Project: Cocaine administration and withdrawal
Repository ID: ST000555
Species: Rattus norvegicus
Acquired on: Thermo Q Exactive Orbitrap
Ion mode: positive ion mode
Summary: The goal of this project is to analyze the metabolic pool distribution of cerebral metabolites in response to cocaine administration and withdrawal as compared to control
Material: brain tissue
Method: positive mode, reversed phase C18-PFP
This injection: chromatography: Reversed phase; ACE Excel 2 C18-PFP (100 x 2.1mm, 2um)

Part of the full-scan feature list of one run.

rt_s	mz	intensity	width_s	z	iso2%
168	536.2	1.5e5	4	1	-
168	739.8	1.2e5	4	1	20
169	647.7	1.3e5	4	-	-
169	970.2	8.4e5	2	1	5
169	388.2	6.1e5	2	1	-
169	492.2	6.0e5	2	-	-
169	655.7	3.6e5	3	-	-
169	808.8	3.5e5	4	1	-
169	166.0	2.8e5	8	-	-
169	652.3	1.4e5	3	-	-
169	149.1	1.4e5	8	-	-
170	648.2	6.4e5	2	1	-
170	486.5	4.2e5	3	-	-
170	679.3	2.3e5	3	1	-
170	550.2	1.3e5	2	-	-
170	808.3	2.2e5	4	-	-
171	510.0	7.5e5	2	-	-
171	532.6	2.1e5	3	-	-
171	339.2	1.4e5	2	-	-
172	377.2	4.9e6	2	1	3
172	752.6	3.8e5	2	1	10
173	95.7	1.6e5	3	-	-
173	789.6	2.5e5	3	-	-
173	674.7	2.2e5	3	1	9
173	570.7	1.5e5	3	1	-
174	592.5	6.0e5	3	-	-
174	506.4	4.2e5	3	-	-
174	236.0	1.8e5	2	-	-
174	445.2	1.3e5	2	1	-
174	500.6	1.2e5	3	-	-
174	667.0	1.6e5	3	-	-
175	973.0	2.8e5	3	-	-
175	811.0	1.5e5	3	-	-
175	624.4	1.3e5	3	-	-
175	818.4	3.4e5	2	-	-
175	654.9	3.0e5	2	-	-
176	642.0	2.3e5	2	1	-
176	855.5	1.7e5	2	-	-
176	375.2	1.5e5	2	1	-
176	490.5	1.4e5	2	-	-
176	244.1	9.8e6	2	1	-
176	246.0	8.9e6	2	1	1
176	488.6	2.4e5	2	1	-
176	486.6	1.4e5	2	-	-
177	439.8	2.1e5	2	-	-
177	441.8	1.7e5	2	1	-
177	877.9	1.5e5	3	-	-
177	196.1	4.1e5	2	-	-
177	877.5	3.5e5	2	1	-
177	702.3	3.1e5	2	1	-
177	197.2	2.6e5	2	-	-
177	647.8	1.4e5	2	-	-
178	799.1	6.6e5	3	-	-
178	432.2	5.0e5	2	1	-
178	599.6	1.5e6	2	-	-
179	479.7	2.1e5	2	1	-
179	638.6	1.5e5	2	-	-
181	559.6	1.3e5	3	-	-
181	596.0	9.2e5	3	1	5
181	794.2	3.2e5	3	1	-
181	786.5	1.3e5	4	1	22
181	477.0	1.2e5	4	-	-
182	214.1	2.5e5	2	1	-
182	590.2	1.4e5	3	-	-
182	237.1	2.0e5	2	1	-
183	95.5	1.3e5	9	-	-
183	713.6	1.8e5	3	-	-
184	714.1	2.1e5	3	1	-
184	767.5	1.6e5	2	1	11
184	770.6	3.3e5	3	-	-
185	771.1	4.9e5	3	1	-
185	476.3	3.8e5	2	1	6
186	813.8	2.0e5	3	-	-
187	813.4	1.7e5	2	-	-
187	376.1	2.6e5	2	1	-
188	96.0	2.1e5	2	-	-
188	160.2	1.5e5	2	-	-
188	156.1	1.4e5	2	-	-
189	234.1	2.6e6	2	1	2
189	217.1	1.5e6	2	1	-
189	139.2	7.5e5	2	1	-
189	267.1	4.3e5	2	1	8
189	449.5	2.3e5	2	-	-
189	239.1	1.8e5	2	1	-
189	170.9	1.4e5	2	-	-
189	454.9	1.2e5	2	1	-
191	736.7	1.4e5	2	1	-
192	95.6	1.5e5	5	-	-
192	520.3	3.8e5	2	1	5
193	588.0	1.4e5	2	-	-
194	236.0	3.9e5	2	1	-
198	564.3	2.7e5	2	1	9
200	95.4	1.4e5	7	-	-
201	151.2	2.1e6	2	1	2
201	150.2	1.7e5	3	-	-
203	96.1	3.6e5	2	-	-
203	608.3	2.1e5	2	1	10
203	313.2	1.9e5	2	1	-
204	186.1	1.7e5	45	-	-
205	184.2	1.2e5	2	-	-
206	470.0	5.9e5	2	1	5
206	453.4	3.7e5	2	1	5
206	247.1	1.4e5	2	1	-
207	475.4	1.9e5	2	1	8
208	130.2	1.2e5	2	-	-
208	335.3	3.3e5	2	-	-
208	652.3	1.9e5	2	1	8
208	850.1	1.4e5	4	-	-
209	166.2	1.4e5	2	-	-
210	198.0	9.3e6	3	-	-
210	181.2	9.3e6	2	-	-
210	199.0	2.7e6	2	1	-
210	182.2	2.6e6	2	1	-
210	203.1	8.6e5	2	-	-
210	377.7	6.9e5	2	1	13
210	204.2	2.7e5	2	-	-
210	595.9	2.3e5	2	-	-
210	767.1	2.2e5	1	-	-
210	383.9	2.0e5	2	1	10
210	596.9	1.9e5	2	-	-
210	597.9	1.4e5	2	1	-
210	180.3	1.6e6	3	-	-
210	360.7	9.5e5	2	1	12
210	135.2	3.7e5	3	-	-
210	382.9	3.4e5	2	-	-
210	359.7	2.8e5	2	-	-
210	594.9	2.3e5	2	-	-
211	594.0	1.7e5	3	-	-
211	179.3	1.4e5	3	-	-
212	96.0	3.0e5	4	-	-
212	626.5	1.2e5	2	-	-
213	357.3	3.4e5	2	-	-
213	389.3	1.7e5	2	-	-
217	379.3	3.9e5	2	1	-
217	828.9	2.4e5	3	-	-
218	95.6	2.1e5	7	-	-
218	145.2	1.3e5	64	-	-
220	401.4	4.5e5	2	-	-
220	392.7	1.2e5	2	1	-
222	280.2	2.2e5	2	1	-
224	151.2	1.5e6	2	1	-
224	299.0	8.6e5	2	-	-
224	167.0	7.2e5	2	-	-
224	300.0	4.2e5	2	1	-
224	168.1	2.2e5	3	-	-
224	298.3	2.0e5	2	-	-
224	150.2	6.4e6	2	-	-
224	172.1	2.0e5	2	-	-
224	423.4	1.8e5	2	1	-
224	182.9	1.6e5	3	-	-
224	395.2	1.4e5	2	-	-
224	166.3	1.2e5	2	-	-
225	901.0	3.9e5	3	-	-
225	95.6	1.7e5	3	-	-
225	772.7	1.5e5	4	1	8
225	179.5	1.4e5	3	-	-
225	772.3	1.9e5	2	1	6
226	180.1	7.3e5	2	-	-
226	163.1	2.2e5	3	-	-
227	445.4	3.5e5	2	-	-
227	436.9	1.3e5	2	1	15
229	243.1	3.5e5	2	1	-
229	929.8	1.6e5	3	1	15
230	171.2	2.4e6	3	1	-
230	341.0	1.8e5	3	1	-
230	96.8	2.4e6	112	1	-
230	95.5	1.5e5	4	-	-
230	467.3	2.3e5	3	-	-
233	318.9	7.8e5	2	-	-
233	489.4	3.4e5	2	1	-
233	602.9	6.6e5	2	-	-
233	604.0	6.4e5	2	1	19
233	301.2	6.2e5	2	-	-
233	320.0	4.8e5	2	1	9
233	302.2	4.1e5	2	1	10
233	318.2	3.1e5	3	-	-
233	602.1	3.0e5	2	-	-
233	625.0	1.7e5	2	-	-
233	324.2	1.6e5	2	-	-
233	620.0	1.4e5	2	-	-
233	626.0	1.3e5	2	-	-
234	300.1	1.2e5	3	-	-
234	196.0	3.4e5	4	-	-
235	95.5	1.5e5	14	-	-
236	511.3	2.2e5	2	-	-
236	512.0	1.4e5	2	-	-
236	147.0	1.5e5	7	-	-
237	912.7	1.4e5	2	1	25
237	212.0	2.0e5	3	-	-
238	118.2	1.5e5	164	-	-
238	533.4	3.3e5	2	-	-
239	220.1	1.7e5	2	-	-
240	555.4	3.0e5	2	-	-
241	366.3	9.5e5	2	1	3
244	96.1	3.8e5	7	-	-
246	102.2	3.6e5	50	-	-
246	186.1	2.1e5	46	-	-
246	621.4	1.6e5	2	-	-
246	420.4	1.4e5	2	-	-
246	991.5	1.3e5	2	1	-
246	622.1	1.2e5	2	-	-
247	139.2	3.4e5	3	1	-
248	212.0	8.0e5	2	1	4
248	195.2	2.8e5	3	-	-
248	435.1	1.8e5	2	-	-
248	643.5	1.6e5	2	1	-
250	426.3	1.5e5	3	1	6
250	449.9	2.6e5	2	-	-
252	464.5	2.1e5	2	-	-
253	479.2	2.4e5	3	1	-
255	493.8	2.8e5	2	-	-
255	95.6	1.7e5	14	-	-
256	96.1	3.5e5	9	-	-
256	510.2	1.4e5	2	1	11
258	523.2	2.7e5	2	-	-
258	524.8	1.2e5	2	-	-
259	181.1	4.5e5	3	-	-
259	198.1	2.1e5	3	-	-
259	537.9	2.1e5	2	-	-
260	552.6	2.6e5	2	-	-
260	541.1	1.2e5	2	-	-
261	567.3	2.6e5	2	-	-
263	581.8	1.2e5	2	-	-
264	596.6	1.7e5	2	1	10
265	611.2	1.5e5	2	-	-
267	640.5	1.3e5	2	-	-
271	242.0	2.3e6	2	1	6
271	225.2	1.1e6	2	-	-
271	256.3	4.8e5	3	-	-
271	247.2	1.4e5	2	1	18
271	226.1	9.5e5	2	-	-
271	209.2	3.7e5	3	-	-
271	227.1	3.6e5	2	1	-
271	199.2	3.3e5	2	1	-
271	210.2	1.3e5	3	-	-
276	408.4	2.9e5	2	1	4
278	223.1	1.2e5	2	-	-
284	256.0	4.6e5	2	1	10
284	239.2	2.7e5	2	1	10
285	158.2	5.9e5	2	1	-
288	244.1	1.3e5	1	1	-
288	279.2	2.5e5	2	1	-
290	991.9	1.6e5	2	-	-
290	910.1	1.4e5	3	-	-
290	999.6	2.2e5	2	-	-
290	935.0	2.1e5	1	-	-
290	994.6	2.0e5	2	-	-
290	942.3	1.6e5	2	1	-
290	895.9	1.4e5	3	-	-
291	983.8	2.3e5	1	-	-
291	987.1	1.7e5	2	1	-
291	998.0	1.5e5	3	-	-
291	955.9	1.4e5	4	-	-
291	945.8	1.4e5	3	1	-
291	977.4	1.6e5	3	-	-
292	907.8	1.4e5	4	-	-
293	225.2	5.6e5	2	1	-
293	186.3	2.7e5	2	-	-
296	405.5	1.3e5	3	-	-
296	253.0	1.2e5	2	-	-
298	95.5	1.7e5	11	-	-
299	209.2	6.0e5	2	1	-
299	468.1	4.1e5	1	1	-
299	473.5	1.7e5	2	1	-
303	300.1	1.4e5	2	-	-
304	330.1	3.3e5	2	1	-
304	335.3	2.1e5	2	1	-
304	217.0	1.5e5	2	1	-
304	234.0	1.4e5	2	-	-
305	288.4	2.2e5	2	-	-
305	306.2	6.7e6	2	1	3
305	289.0	1.4e6	2	1	2
305	311.3	7.7e5	2	1	-
305	145.1	1.6e5	3	1	-
305	333.9	1.4e5	2	-	-
307	540.1	3.6e5	1	1	9
307	262.1	1.3e5	2	-	-
307	325.0	2.2e5	2	1	19
308	164.9	1.6e5	25	-	-
308	196.8	1.2e5	26	-	-
308	198.8	2.4e5	16	-	-
308	277.8	2.1e5	2	1	-
308	246.1	1.9e5	2	1	-
308	229.2	1.3e5	2	1	-
308	283.2	1.3e5	2	-	-
309	260.0	2.1e5	2	1	-
310	324.4	2.4e6	2	1	3
310	323.5	4.7e5	2	-	-
310	346.3	2.3e5	2	1	-
311	332.0	6.8e5	1	1	-
311	337.2	3.9e5	2	1	-
312	102.2	2.8e5	18	-	-
312	612.2	2.1e5	2	1	14
312	426.2	1.8e5	2	1	-
314	314.1	1.3e5	2	1	-
314	284.0	1.7e5	1	1	-
314	332.1	1.3e5	2	-	-
316	378.2	1.5e7	2	1	3
316	361.1	4.3e6	2	1	3
316	383.4	1.9e6	2	1	3
316	360.4	3.7e5	2	-	-
316	330.0	2.7e5	2	1	-
316	461.3	1.5e5	2	1	-
316	313.1	1.4e5	2	-	-
316	335.2	1.3e5	2	1	-
316	96.1	1.7e5	2	-	-
316	279.0	4.1e5	2	1	-
316	334.0	3.4e5	2	-	-
316	339.3	1.7e5	2	-	-
316	272.0	1.6e5	3	-	-
316	301.3	1.6e5	2	-	-
318	87.1	5.0e5	17	-	-
319	340.1	1.3e5	2	1	-
320	290.1	1.8e5	4	1	-
320	206.2	1.7e5	2	1	-
322	304.1	1.5e5	2	1	-
323	542.4	1.2e5	2	1	-
323	433.1	6.1e6	2	1	4
323	455.4	4.2e6	2	1	5
323	492.1	1.8e5	2	1	-
323	500.2	1.3e5	2	1	-
323	533.4	1.2e5	2	-	-
324	450.2	1.7e7	2	1	4
324	237.2	1.2e5	2	-	-
325	102.2	2.9e5	5	-	-
325	368.2	2.3e5	2	-	-
325	494.3	1.7e5	2	1	-
326	198.9	1.9e5	5	-	-
326	714.2	3.7e5	2	1	15
326	318.1	1.7e5	2	1	12
326	719.6	1.4e5	2	1	21
326	690.2	1.2e5	5	-	-
327	502.3	1.7e5	2	1	-
328	399.3	3.5e5	2	1	-
328	520.4	2.5e5	2	-	-
328	478.3	2.2e5	2	1	8
329	394.2	1.0e6	2	1	5
329	377.3	1.4e5	2	-	-
329	522.3	1.3e7	2	1	6
329	527.5	3.8e6	2	1	6
329	505.2	3.5e6	2	1	6
329	504.6	6.7e5	2	-	-
329	564.1	1.7e5	2	1	-
329	281.3	1.5e5	2	-	-
329	264.4	1.2e5	2	-	-
329	272.4	1.2e5	2	-	-
330	370.1	9.1e5	2	1	-
330	353.3	1.2e5	2	1	-
330	375.4	2.5e5	2	1	-
332	346.1	6.0e5	2	1	-
332	351.3	2.0e5	2	1	-
332	642.3	1.8e5	2	1	14
332	420.2	1.4e5	2	1	-
333	496.4	2.0e5	2	1	12
333	396.2	2.1e6	2	1	4
333	401.4	6.5e5	2	1	-
333	778.9	2.7e5	3	-	-
333	379.3	2.2e5	2	1	-
334	522.4	8.1e5	2	-	-
334	544.4	1.3e5	2	1	-
334	636.2	1.2e5	2	1	-
335	594.3	9.6e6	2	1	7
335	599.5	3.2e6	2	1	8
335	577.2	1.8e6	2	1	7
335	480.3	5.1e5	2	1	7
335	320.2	3.6e5	2	1	-
335	325.3	2.4e5	2	1	-
335	502.4	1.6e5	3	1	-
335	303.3	1.4e5	2	1	-
335	372.2	9.0e5	2	1	-
335	377.4	3.4e5	2	-	-
336	422.2	3.0e5	2	1	-
336	427.4	1.7e5	2	1	-
336	296.2	2.0e5	2	1	-
336	301.3	1.9e5	2	1	-
336	335.3	1.2e5	2	-	-
337	161.0	1.7e5	24	-	-
337	198.9	1.7e5	4	-	-
338	456.3	2.4e5	2	1	-
338	461.5	1.5e5	2	1	-
338	398.2	1.7e5	2	1	-
339	346.2	2.5e5	2	1	-
339	351.3	2.2e5	2	1	-
340	666.4	5.9e6	2	1	10
340	671.6	2.6e6	2	1	11
340	649.2	7.2e5	2	1	11
341	353.4	2.3e5	2	1	-
341	322.2	4.7e5	2	1	-
341	327.3	4.3e5	2	1	-
341	348.1	4.3e5	2	1	-
341	305.3	2.5e5	2	1	-
343	374.1	2.7e6	2	1	4
343	734.6	1.9e6	2	-	-
343	379.4	1.1e6	2	1	6
343	736.0	6.5e5	2	-	-
343	357.2	5.5e5	2	1	-
343	337.3	1.2e5	2	1	-
344	348.2	4.0e5	2	1	8
344	353.3	3.6e5	2	1	-
346	738.4	1.4e6	3	1	15
